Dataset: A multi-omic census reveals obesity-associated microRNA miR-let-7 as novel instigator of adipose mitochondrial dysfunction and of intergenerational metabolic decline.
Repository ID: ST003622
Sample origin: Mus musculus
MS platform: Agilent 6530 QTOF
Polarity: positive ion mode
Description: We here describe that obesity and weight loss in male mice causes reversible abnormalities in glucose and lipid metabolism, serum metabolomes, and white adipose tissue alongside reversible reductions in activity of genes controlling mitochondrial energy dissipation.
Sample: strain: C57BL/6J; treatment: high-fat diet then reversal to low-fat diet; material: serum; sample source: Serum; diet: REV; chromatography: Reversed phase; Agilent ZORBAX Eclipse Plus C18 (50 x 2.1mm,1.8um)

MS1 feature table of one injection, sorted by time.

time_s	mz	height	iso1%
90	242.119	1.8e3	-
90	665.087	7.5e2	-
90	162.023	6.9e2	-
91	339.155	2.4e3	-
91	233.112	2.4e3	-
91	199.069	1.9e3	-
91	334.547	1.4e3	-
91	231.050	1.3e3	-
91	326.554	1.1e3	-
91	659.104	9.3e2	-
91	673.089	8.8e2	-
91	229.977	3.0e3	-
91	281.076	1.8e3	-
91	303.144	9.8e2	-
91	306.157	9.0e2	-
91	133.516	7.7e2	-
91	765.048	7.2e2	-
91	735.092	7.1e2	-
91	319.069	2.7e3	-
91	271.002	1.8e3	-
91	264.123	9.5e2	-
91	190.027	8.3e2	-
91	125.528	8.0e2	-
91	427.096	7.3e2	-
92	110.035	2.8e3	-
92	283.091	1.4e3	-
92	327.061	9.5e2	-
92	214.004	9.0e2	-
92	375.993	7.7e2	-
92	219.947	7.0e2	-
92	303.057	1.5e3	-
92	111.530	1.0e3	-
92	350.984	9.7e2	-
92	235.118	8.0e2	-
92	148.006	7.0e2	-
92	240.098	3.2e3	-
92	174.024	2.4e3	-
92	224.992	9.3e2	-
92	160.132	9.2e2	-
92	186.077	8.5e2	-
